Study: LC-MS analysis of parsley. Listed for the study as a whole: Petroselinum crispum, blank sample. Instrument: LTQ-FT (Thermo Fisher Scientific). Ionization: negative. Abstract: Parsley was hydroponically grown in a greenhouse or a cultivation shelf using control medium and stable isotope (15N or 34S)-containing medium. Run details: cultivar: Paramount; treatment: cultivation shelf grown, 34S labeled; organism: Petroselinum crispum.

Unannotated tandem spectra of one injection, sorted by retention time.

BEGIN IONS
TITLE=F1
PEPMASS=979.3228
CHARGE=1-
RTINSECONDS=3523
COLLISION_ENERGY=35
323.2200 12
351.3189 42
545.4360 14
563.5079 10
587.2916 47
593.1841 12
631.4466 45
646.5182 11
669.6288 13
691.6313 16
755.4442 11
770.1831 18
771.2849 33
777.0737 22
833.3824 20
838.4130 21
851.5360 12
875.2514 17
880.6044 51
891.5266 12
916.3442 24
917.2719 36
919.3065 61
935.3543 35
935.9918 22
947.1548 13
961.3130 100
962.0809 24
END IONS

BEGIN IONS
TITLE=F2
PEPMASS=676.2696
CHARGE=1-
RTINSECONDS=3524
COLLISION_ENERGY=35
230.2622 4
254.1416 20
272.1587 100
273.1491 6
274.2839 4
308.2002 9
317.1636 14
318.3064 6
335.1548 64
336.1465 27
403.2617 48
600.2576 10
611.9667 5
615.2773 13
616.2385 12
625.2956 5
626.2338 8
632.0847 12
640.4302 4
643.3571 13
644.3307 27
657.2968 6
658.3877 7
END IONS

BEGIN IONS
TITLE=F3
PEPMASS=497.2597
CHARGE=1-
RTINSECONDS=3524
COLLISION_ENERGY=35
451.3363 100
END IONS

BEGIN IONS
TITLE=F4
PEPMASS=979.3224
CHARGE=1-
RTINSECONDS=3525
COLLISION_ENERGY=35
338.8216 18
433.3476 44
507.6198 61
545.0264 24
575.3491 36
587.1154 11
620.2500 43
621.6596 34
623.6528 78
669.0187 50
739.3610 33
753.8779 15
759.5481 26
801.1053 39
805.1931 30
838.7932 23
844.6472 13
862.2497 54
863.1802 26
889.5143 34
891.6467 100
917.8599 62
934.1623 15
935.2794 96
942.4460 55
947.5710 29
960.3789 97
961.4478 74
END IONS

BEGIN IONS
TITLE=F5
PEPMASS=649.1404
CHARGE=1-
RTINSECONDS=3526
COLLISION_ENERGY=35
282.7999 6
331.2582 8
341.1304 11
357.2780 6
375.3477 7
413.9530 10
417.0782 8
469.3896 7
501.8853 8
525.6230 7
536.4557 8
545.5676 5
546.3676 6
588.1545 7
590.1329 4
602.4954 6
603.4600 12
604.4021 32
605.2060 100
607.0428 5
615.3964 5
617.3766 9
619.3837 10
630.0164 11
630.7531 9
631.4771 31
END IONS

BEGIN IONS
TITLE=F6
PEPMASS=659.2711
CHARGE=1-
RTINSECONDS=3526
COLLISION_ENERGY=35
583.5347 11
584.4620 41
627.2640 21
628.2846 100
END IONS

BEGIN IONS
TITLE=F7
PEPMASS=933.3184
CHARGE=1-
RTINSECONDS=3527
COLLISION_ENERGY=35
397.2067 4
415.3078 8
623.3300 4
739.3066 6
757.3489 100
799.2576 56
889.3635 9
END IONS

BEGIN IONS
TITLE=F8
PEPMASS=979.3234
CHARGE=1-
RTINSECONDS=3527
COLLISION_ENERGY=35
431.2102 8
433.0795 13
507.1367 24
545.3690 38
574.4975 9
599.6254 11
607.3936 17
659.4431 11
673.3235 21
739.5008 18
775.1494 20
783.2339 27
796.3975 11
797.3279 17
801.5379 22
817.5196 59
839.3242 20
859.1301 27
893.4699 11
903.5518 17
915.2103 16
917.4056 9
935.3262 59
947.3089 49
951.4822 36
960.6005 44
961.4431 100
962.5549 12
END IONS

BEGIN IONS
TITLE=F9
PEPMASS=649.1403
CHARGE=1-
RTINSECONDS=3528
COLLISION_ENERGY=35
305.1075 5
317.1207 4
344.3705 5
509.2554 4
515.3580 5
546.1731 4
547.2355 8
554.4296 4
562.5938 5
563.3110 7
602.9045 7
605.1408 100
610.4571 5
617.5654 15
630.4033 18
631.3477 25
END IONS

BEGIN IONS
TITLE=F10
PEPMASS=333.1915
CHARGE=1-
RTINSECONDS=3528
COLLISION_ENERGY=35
167.0032 6
271.3100 6
273.1105 16
287.1827 5
289.1838 13
297.1818 26
315.2838 100
END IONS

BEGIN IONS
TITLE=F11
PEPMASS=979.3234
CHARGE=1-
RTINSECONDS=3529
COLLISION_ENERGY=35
298.9099 20
328.0829 14
392.3213 9
497.7159 18
545.2852 57
547.4860 16
557.4795 14
563.5240 15
601.5745 8
676.4255 20
680.2930 23
682.7904 5
737.0341 43
772.4315 12
803.8572 100
812.5074 18
814.4554 20
835.3774 20
891.6275 46
894.3503 56
904.5523 77
917.9514 55
934.3834 7
936.4025 82
948.4885 73
951.3452 18
962.1752 29
966.7039 51
END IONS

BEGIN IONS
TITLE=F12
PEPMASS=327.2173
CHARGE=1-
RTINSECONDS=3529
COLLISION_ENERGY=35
171.1367 100
201.0683 20
211.2234 9
221.1583 7
229.1187 20
239.1978 11
247.2171 6
273.2491 5
291.2712 30
309.2304 21
END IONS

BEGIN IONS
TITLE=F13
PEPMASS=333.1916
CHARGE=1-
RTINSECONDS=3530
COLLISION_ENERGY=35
221.0815 6
273.0378 8
289.0907 6
299.1839 16
315.1450 100
315.8543 8
END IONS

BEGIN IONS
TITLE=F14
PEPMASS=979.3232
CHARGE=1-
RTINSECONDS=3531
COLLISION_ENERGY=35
354.8495 11
397.8840 14
417.2714 11
545.4043 84
565.5670 31
587.4368 32
594.2284 15
605.0093 23
621.4266 26
625.5648 39
740.7614 10
762.3206 17
771.0732 24
773.2850 21
795.4240 16
804.7735 9
819.6074 19
858.6396 46
894.3004 38
920.7800 42
924.0929 44
933.7895 20
935.2149 24
936.4519 100
947.7623 17
961.8140 26
962.5176 29
964.3745 19
END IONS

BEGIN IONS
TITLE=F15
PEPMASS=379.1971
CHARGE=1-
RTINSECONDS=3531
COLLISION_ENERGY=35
186.1776 5
210.9388 11
223.7583 7
229.1834 20
231.2348 16
252.7300 5
265.2175 7
267.0626 7
282.9966 26
295.1989 10
307.0664 22
316.2266 4
333.2102 34
335.1631 100
341.2892 33
342.3776 18
346.9403 6
351.1669 5
359.3300 7
360.4182 24
361.2769 60
362.2012 5
END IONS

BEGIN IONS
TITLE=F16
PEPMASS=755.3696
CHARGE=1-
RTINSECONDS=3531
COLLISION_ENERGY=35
711.5286 100
END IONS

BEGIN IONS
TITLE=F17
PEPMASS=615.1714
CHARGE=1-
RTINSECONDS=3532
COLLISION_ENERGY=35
307.1305 9
325.1138 7
349.1728 5
427.2656 16
451.1791 8
469.3079 27
471.1808 100
509.2670 6
513.1953 15
553.1544 10
END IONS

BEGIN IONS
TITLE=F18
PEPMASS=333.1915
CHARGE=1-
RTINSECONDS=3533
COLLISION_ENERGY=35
245.0478 4
271.2451 8
273.1971 7
297.1427 13
305.1663 6
315.2583 100
END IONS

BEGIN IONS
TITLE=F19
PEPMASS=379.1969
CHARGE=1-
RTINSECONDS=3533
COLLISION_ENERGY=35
125.0411 17
136.9630 14
148.9176 7
155.0353 6
179.0140 11
216.8867 7
233.1035 7
234.0866 11
242.9595 37
269.0314 13
281.2880 29
289.1024 13
295.9714 15
299.0950 23
307.1132 10
308.1921 16
309.0701 8
319.2272 16
323.0579 13
333.0808 77
335.2969 50
341.2745 100
343.0896 43
349.0590 14
360.4031 19
361.2784 8
END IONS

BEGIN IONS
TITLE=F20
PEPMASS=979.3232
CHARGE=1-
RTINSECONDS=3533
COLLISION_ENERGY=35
419.3106 14
434.5087 8
481.3652 12
500.4967 24
545.5361 31
605.6315 16
705.5488 33
755.3394 41
758.2999 21
765.4656 20
799.6528 18
803.7039 10
862.0652 22
890.2582 54
893.6465 57
898.8561 8
918.0733 19
921.1457 14
932.3013 69
936.0308 100
936.6624 21
948.4731 52
962.5378 57
END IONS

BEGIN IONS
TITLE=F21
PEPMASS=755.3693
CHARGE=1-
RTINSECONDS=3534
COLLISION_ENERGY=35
711.5064 100
END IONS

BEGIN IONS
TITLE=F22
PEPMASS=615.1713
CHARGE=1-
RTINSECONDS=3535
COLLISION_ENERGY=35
307.1555 13
325.2458 6
427.2773 21
451.2175 8
469.3047 28
471.1429 100
509.3536 7
513.1917 18
553.2815 9
571.4131 6
597.4383 6
END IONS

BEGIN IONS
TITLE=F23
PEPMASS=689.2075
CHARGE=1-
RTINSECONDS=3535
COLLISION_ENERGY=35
545.2889 13
587.2293 73
629.3865 14
647.2197 100
END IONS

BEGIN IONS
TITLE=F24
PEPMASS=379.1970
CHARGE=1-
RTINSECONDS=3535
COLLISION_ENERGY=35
191.8092 6
198.9425 10
216.2108 45
229.1714 20
239.1947 5
245.0863 17
248.9932 8
263.0793 34
283.2025 5
293.0904 18
307.2235 5
321.2427 10
333.2722 75
335.3891 37
341.2731 9
344.3860 10
349.4148 11
358.9900 38
361.2643 100
365.2095 14
END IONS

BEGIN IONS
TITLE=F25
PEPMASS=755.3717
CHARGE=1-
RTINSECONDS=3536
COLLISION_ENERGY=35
711.5390 100
END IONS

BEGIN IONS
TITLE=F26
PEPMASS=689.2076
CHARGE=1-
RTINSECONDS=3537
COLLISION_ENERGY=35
545.1995 12
587.2735 72
629.2825 11
647.2645 100
END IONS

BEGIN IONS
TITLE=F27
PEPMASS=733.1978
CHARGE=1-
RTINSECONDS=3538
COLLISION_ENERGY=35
341.2047 8
489.3573 9
510.3665 11
533.4816 16
541.6938 11
545.2043 14
548.3875 16
552.5043 18
557.1883 6
563.3185 6
567.1492 17
584.2645 14
587.5460 13
597.5205 12
606.1765 6
645.2266 6
647.1381 40
657.1889 8
673.2960 25
678.4822 6
685.3989 6
687.3025 32
688.1951 7
689.2276 100
697.5344 9
710.9484 21
714.3519 13
715.3719 85
END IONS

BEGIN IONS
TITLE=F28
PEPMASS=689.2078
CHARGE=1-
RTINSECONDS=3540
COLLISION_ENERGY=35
545.2632 12
587.3486 72
629.3453 12
647.2299 100
END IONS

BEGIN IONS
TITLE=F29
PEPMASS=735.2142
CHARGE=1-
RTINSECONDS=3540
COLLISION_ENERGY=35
587.3263 100
647.1080 4
691.2688 12
END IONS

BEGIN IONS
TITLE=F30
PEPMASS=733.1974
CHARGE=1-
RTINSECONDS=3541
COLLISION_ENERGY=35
245.1239 7
273.1808 7
339.1054 10
439.1742 10
463.5372 9
505.3757 9
533.5504 6
557.1149 5
563.3632 7
564.2555 14
570.9006 9
578.2993 9
605.2823 5
611.3834 7
613.3676 15
614.6289 6
629.3395 5
642.9762 21
647.1672 19
665.5040 13
687.7972 19
689.2730 100
695.1589 14
697.2962 7
703.6665 6
711.2378 18
715.1152 14
715.8010 29
END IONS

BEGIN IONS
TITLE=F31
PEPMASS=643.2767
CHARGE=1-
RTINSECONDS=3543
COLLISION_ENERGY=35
402.3743 12
444.3185 12
448.3334 6
488.2551 11
520.2701 29
525.3213 13
567.4039 34
570.4144 6
610.4517 13
611.3470 100
END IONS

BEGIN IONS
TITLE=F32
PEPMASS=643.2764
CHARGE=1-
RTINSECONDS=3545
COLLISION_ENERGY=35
402.2708 11
444.2822 10
448.4432 5
488.2503 10
507.3400 5
520.2578 25
525.3724 12
566.4964 4
567.3723 33
570.3410 5
610.4131 15
611.2969 100
END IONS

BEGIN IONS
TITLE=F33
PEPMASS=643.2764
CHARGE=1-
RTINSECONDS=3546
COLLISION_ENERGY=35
402.2852 8
444.2710 13
488.2664 10
507.2946 5
520.2684 25
525.4146 14
567.3398 38
570.4522 5
610.4996 10
611.3592 100
END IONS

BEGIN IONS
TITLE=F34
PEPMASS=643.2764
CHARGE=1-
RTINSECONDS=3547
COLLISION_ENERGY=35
402.3056 10
444.3256 11
445.3210 5
448.3408 5
488.3031 9
508.3150 5
520.3055 25
521.3150 11
525.2776 14
526.4755 7
567.3690 31
568.3714 15
570.3589 5
611.3405 100
612.3318 51
END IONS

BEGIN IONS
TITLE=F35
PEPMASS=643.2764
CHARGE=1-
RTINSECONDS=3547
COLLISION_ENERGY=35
402.2937 10
403.2693 7
444.3491 11
445.3281 7
448.1993 7
488.1783 10
489.2943 8
507.1937 4
508.2771 6
520.3022 26
521.2612 18
525.4004 13
526.4126 10
567.3139 30
568.3660 25
570.3245 7
571.1924 5
611.3124 100
612.3414 75
END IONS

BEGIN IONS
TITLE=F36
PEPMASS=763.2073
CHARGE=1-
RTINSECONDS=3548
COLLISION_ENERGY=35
719.1307 100
END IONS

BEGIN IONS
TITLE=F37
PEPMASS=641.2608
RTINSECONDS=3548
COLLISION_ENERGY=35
447.1944 5
509.4526 7
565.3483 41
609.2928 100
END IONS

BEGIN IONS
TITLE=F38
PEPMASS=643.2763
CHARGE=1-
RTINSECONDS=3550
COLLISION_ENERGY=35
402.2605 10
403.3279 5
444.3305 10
445.3026 7
448.3560 6
488.2958 10
489.3058 7
507.2996 4
508.3297 4
520.2841 28
521.2465 17
525.4117 14
526.4572 9
567.3296 30
568.3829 25
570.3860 7
571.4184 4
611.3409 100
612.3350 73
END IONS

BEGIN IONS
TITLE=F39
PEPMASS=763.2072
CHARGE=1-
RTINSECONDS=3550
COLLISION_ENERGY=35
617.2838 7
719.2403 100
END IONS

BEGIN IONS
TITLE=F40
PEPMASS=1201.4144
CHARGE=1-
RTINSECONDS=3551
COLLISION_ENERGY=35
358.9782 50
493.5508 13
845.3660 100
1082.6698 41
1115.2383 41
1116.2134 16
1157.2805 10
1182.6860 37
1183.9473 44
END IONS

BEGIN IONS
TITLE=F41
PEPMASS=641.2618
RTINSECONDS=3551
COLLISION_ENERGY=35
447.1998 5
565.4272 30
609.2866 100
END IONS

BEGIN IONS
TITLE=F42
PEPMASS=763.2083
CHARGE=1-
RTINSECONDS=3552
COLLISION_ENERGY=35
617.2641 6
719.2138 100
END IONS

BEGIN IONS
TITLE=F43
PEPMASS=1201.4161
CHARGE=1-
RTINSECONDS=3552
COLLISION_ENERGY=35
609.2876 41
636.5648 43
674.2217 21
686.9829 55
857.6512 20
931.6104 27
1010.1840 46
1024.4718 16
1052.6306 40
1077.2351 50
1106.2972 67
1139.5895 39
1183.2720 100
END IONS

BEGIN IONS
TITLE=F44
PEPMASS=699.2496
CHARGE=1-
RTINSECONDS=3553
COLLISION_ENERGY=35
655.3262 100
END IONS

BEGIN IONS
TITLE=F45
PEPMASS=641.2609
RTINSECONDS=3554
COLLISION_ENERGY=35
447.1155 7
509.5778 6
565.3342 27
597.3447 6
609.2933 100
END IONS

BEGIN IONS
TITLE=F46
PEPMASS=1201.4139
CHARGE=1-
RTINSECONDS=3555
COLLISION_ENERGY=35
550.8705 45
567.9420 15
820.5955 7
831.6686 10
949.7258 15
1030.3667 18
1038.8887 34
1055.1577 19
1076.7235 25
1101.2126 15
1156.5732 6
1157.3556 95
1164.4579 100
1168.9824 36
1171.1189 8
1178.6736 36
1183.0792 35
END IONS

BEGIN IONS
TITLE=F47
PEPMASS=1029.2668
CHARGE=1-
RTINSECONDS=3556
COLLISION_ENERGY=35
985.2507 100
END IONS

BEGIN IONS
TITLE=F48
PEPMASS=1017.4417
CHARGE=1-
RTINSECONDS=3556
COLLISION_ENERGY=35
485.2697 11
543.4016 28
641.1493 44
689.3455 16
707.4335 100
779.1130 18
789.1171 14
831.7267 20
834.3771 13
855.9180 40
905.5260 55
935.5267 22
939.6835 9
943.1328 50
973.3835 55
END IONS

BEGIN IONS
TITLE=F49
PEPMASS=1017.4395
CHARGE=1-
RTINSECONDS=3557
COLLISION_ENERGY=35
459.4250 23
528.1621 32
543.5292 49
649.5216 100
674.5446 46
675.4203 87
746.3376 48
773.2200 34
861.2638 49
926.9855 59
942.4797 45
957.7635 94
959.3063 21
967.5095 31
973.4666 65
END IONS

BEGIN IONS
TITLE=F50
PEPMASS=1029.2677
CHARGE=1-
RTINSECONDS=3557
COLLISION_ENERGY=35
985.2908 100
END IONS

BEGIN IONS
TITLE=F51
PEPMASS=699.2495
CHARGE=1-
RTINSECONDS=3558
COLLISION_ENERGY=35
655.3984 100
END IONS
